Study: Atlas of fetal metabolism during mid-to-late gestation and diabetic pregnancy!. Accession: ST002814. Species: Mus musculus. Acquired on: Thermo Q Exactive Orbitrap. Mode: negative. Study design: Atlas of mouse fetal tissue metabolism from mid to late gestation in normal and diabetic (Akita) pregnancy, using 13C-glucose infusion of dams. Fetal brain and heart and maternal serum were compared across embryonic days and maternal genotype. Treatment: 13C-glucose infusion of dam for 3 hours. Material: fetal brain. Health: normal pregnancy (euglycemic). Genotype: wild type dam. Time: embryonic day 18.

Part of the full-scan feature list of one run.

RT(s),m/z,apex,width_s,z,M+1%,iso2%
208,382.128,1.8e4,26,-,-,-
208,136.990,1.7e4,62,-,-,-
208,215.103,1.5e4,56,-,-,-
208,256.077,1.5e4,35,-,-,-
208,431.112,1.3e4,13,-,-,-
208,611.141,1.2e4,23,-,-,-
211,322.076,1.9e5,45,1,11,-
211,429.190,1.5e5,48,1,18,-
211,459.195,9.1e4,35,1,21,-
211,218.091,8.4e4,55,-,-,-
211,218.094,7.3e4,42,-,-,-
211,258.920,7.2e4,180,-,-,-
211,146.081,7.1e4,48,-,-,-
211,456.234,5.1e4,32,1,28,-
211,254.080,4.3e4,39,-,-,-
211,179.034,3.6e4,39,-,-,-
211,218.088,3.2e4,48,-,-,-
211,256.093,3.1e4,41,-,-,-
211,218.123,2.8e4,38,-,-,-
211,481.177,2.6e4,39,-,-,-
211,344.058,1.9e4,39,-,-,-
211,318.028,1.8e4,35,-,-,-
211,278.041,1.7e4,39,-,-,-
211,392.119,1.7e4,51,-,-,-
211,670.282,1.6e4,23,-,-,-
211,444.202,1.6e4,29,-,-,-
211,71.048,1.6e4,51,-,-,-
211,208.028,1.6e4,29,-,-,-
211,164.954,1.4e4,98,-,-,-
211,126.055,1.2e4,91,-,-,-
211,467.180,1.1e4,22,-,-,-
211,452.175,1.1e4,38,-,-,-
211,280.065,1.1e4,26,-,-,-
214,73.028,1.1e5,83,-,-,-
214,88.039,8.9e4,51,-,-,-
214,309.112,5.9e4,52,-,-,-
214,445.199,5.8e4,32,1,20,-
214,90.017,5.5e4,38,-,-,-
214,256.059,4.8e4,42,-,-,-
214,244.099,2.7e4,42,-,-,-
214,470.044,2.3e4,36,-,-,-
214,478.030,2.3e4,39,-,-,-
214,136.006,2.0e4,32,-,-,-
214,171.076,2.0e4,65,-,-,-
214,166.060,1.8e4,26,-,-,-
214,407.146,1.7e4,48,-,-,-
214,244.129,1.6e4,73,-,-,-
214,482.002,1.4e4,29,-,-,-
214,323.109,1.3e4,35,-,-,-
214,708.346,1.2e4,29,-,-,-
214,434.177,1.2e4,13,-,-,-
217,132.011,1.0e5,35,-,-,-
217,198.953,9.0e4,199,-,-,-
217,180.040,4.8e4,38,-,-,-
217,321.080,4.7e4,48,-,-,-
217,399.057,4.1e4,42,-,-,-
217,218.185,3.7e4,55,-,-,-
217,218.147,3.1e4,45,-,-,-
217,182.979,2.4e4,209,-,-,-
217,221.029,2.0e4,19,-,-,-
217,236.173,1.2e4,88,-,-,-
220,180.032,1.2e5,51,-,-,-
220,182.897,1.0e5,35,-,-,-
220,218.016,1.0e5,22,-,-,-
220,218.191,6.1e4,25,-,-,-
220,188.055,5.9e4,51,-,-,-
220,166.047,2.5e4,85,-,-,-
220,435.197,2.2e4,35,-,-,-
220,344.146,1.8e4,48,-,-,-
220,173.092,1.5e4,19,-,-,-
220,277.931,1.2e4,94,-,-,-
224,164.001,1.6e5,32,-,-,-
224,408.114,1.0e5,29,1,16,-
224,243.134,4.0e4,68,-,-,-
224,394.091,3.2e4,16,-,-,-
224,202.071,2.5e4,57,-,-,-
224,430.095,2.5e4,22,-,-,-
224,133.060,2.2e4,32,-,-,-
224,416.100,1.7e4,13,-,-,-
224,120.995,1.6e4,29,-,-,-
227,379.014,9.0e4,44,1,14,-
227,182.955,8.3e4,139,-,-,-
227,166.008,6.1e4,32,-,-,-
227,407.110,5.3e4,25,-,-,-
227,218.111,5.0e4,48,-,-,-
227,210.985,3.8e4,57,-,-,-
227,112.039,2.9e4,77,-,-,-
227,110.974,2.9e4,19,-,-,-
227,370.954,2.8e4,51,-,-,-
227,443.956,2.7e4,22,-,-,-
227,371.034,2.6e4,41,-,-,-
227,409.182,2.2e4,29,-,-,-
227,77.013,1.7e4,120,-,-,-
227,118.021,1.7e4,38,-,-,-
227,250.144,1.4e4,113,-,-,-
227,567.078,1.3e4,16,-,-,-
227,185.056,1.2e4,87,-,-,-
230,190.017,1.4e5,41,-,-,-
230,377.105,9.9e4,35,-,-,-
230,355.025,4.4e4,25,-,-,-
230,489.101,4.1e4,19,-,-,-
230,227.991,2.7e4,38,-,-,-
230,355.061,2.4e4,32,-,-,-
230,174.055,2.0e4,13,-,-,-
230,306.026,1.9e4,25,-,-,-
230,166.002,1.7e4,16,-,-,-
230,333.042,1.7e4,19,-,-,-
230,378.010,1.6e4,22,-,-,-
230,400.137,1.3e4,22,-,-,-
230,488.104,1.2e4,13,-,-,-
230,103.014,1.1e4,101,-,-,-
233,79.956,1.0e5,54,-,-,-
233,164.057,6.7e4,38,-,-,-
233,167.016,5.6e4,38,-,-,-
233,417.960,4.7e4,38,-,-,-
233,142.050,3.8e4,80,-,-,-
233,131.053,3.6e4,38,-,-,-
233,144.065,3.4e4,48,-,-,-
233,243.080,3.2e4,48,-,-,-
233,100.003,3.1e4,28,-,-,-
233,461.967,2.6e4,32,-,-,-
233,383.112,2.6e4,29,-,-,-
233,132.056,2.5e4,44,-,-,-
233,147.065,2.4e4,63,-,-,-
233,298.105,2.3e4,44,-,-,-
233,170.019,2.3e4,38,-,-,-
233,301.072,2.1e4,26,-,-,-
233,409.128,2.0e4,41,-,-,-
233,429.117,1.1e4,16,-,-,-
236,339.982,2.1e5,41,1,13,10
236,216.087,1.7e5,44,1,11,-
236,187.999,1.2e5,38,-,-,-
236,166.023,3.6e4,41,-,-,-
236,166.046,3.6e4,110,-,-,-
236,185.012,3.2e4,41,-,-,-
236,203.103,3.0e4,41,-,-,-
236,327.084,2.9e4,41,-,-,-
236,166.026,2.4e4,26,-,-,-
236,105.045,1.9e4,32,-,-,-
236,106.979,1.5e4,19,-,-,-
236,94.982,1.4e4,91,-,-,-
236,415.138,1.4e4,19,-,-,-
239,166.024,6.9e4,35,-,-,-
239,181.026,5.5e4,44,-,-,-
239,193.081,4.1e4,38,-,-,-
239,400.160,3.7e4,19,-,-,-
239,379.171,3.6e4,22,-,-,-
239,251.078,3.1e4,38,-,-,-
239,72.992,2.3e4,57,-,-,-
239,105.054,2.1e4,288,-,-,-
239,230.985,1.9e4,265,-,-,-
239,274.111,1.4e4,35,-,-,-
239,261.149,1.4e4,117,-,-,-
239,93.971,1.3e4,19,-,-,-
242,166.039,8.3e4,32,-,-,-
242,165.996,5.3e4,60,-,-,-
242,135.044,4.3e4,44,-,-,-
242,111.007,3.9e4,68,-,-,-
242,165.988,2.7e4,32,-,-,-
242,114.957,1.5e4,123,-,-,-
246,178.017,2.1e5,38,-,-,-
246,183.027,7.7e4,28,-,-,-
246,147.044,6.4e4,25,-,-,-
246,462.172,6.1e4,28,-,-,-
246,164.093,4.0e4,22,-,-,-
246,244.118,3.8e4,57,-,-,-
246,204.063,3.6e4,25,-,-,-
246,82.953,3.4e4,19,-,-,-
246,164.126,3.1e4,25,-,-,-
246,301.140,2.8e4,54,-,-,-
246,139.050,2.6e4,32,-,-,-
246,327.023,2.6e4,16,-,-,-
246,340.033,2.6e4,41,-,-,-
246,392.137,2.3e4,28,-,-,-
246,353.114,2.0e4,13,-,-,-
246,351.132,1.8e4,22,-,-,-
246,180.985,1.7e4,22,-,-,-
246,225.087,1.5e4,84,-,-,-
246,292.140,1.5e4,25,-,-,-
246,215.128,1.4e4,44,-,-,-
246,281.125,1.4e4,32,-,-,-
246,181.114,1.3e4,22,-,-,-
246,422.073,1.2e4,35,-,-,-
249,243.061,1.8e5,38,-,-,-
249,92.042,1.2e5,13,-,-,-
249,148.060,1.0e5,35,-,-,-
249,412.104,9.5e4,25,-,-,-
249,338.036,7.6e4,32,-,-,-
249,90.035,7.0e4,13,-,-,-
249,165.992,6.5e4,25,-,-,-
249,183.042,6.0e4,41,-,-,-
249,425.119,4.4e4,28,-,-,-
249,164.046,3.3e4,28,-,-,-
249,163.039,2.9e4,35,-,-,-
249,454.149,2.4e4,28,-,-,-
249,248.053,2.4e4,25,-,-,-
249,203.032,2.3e4,32,-,-,-
249,411.108,2.0e4,35,-,-,-
249,129.999,1.7e4,262,-,-,-
249,124.006,1.6e4,35,-,-,-
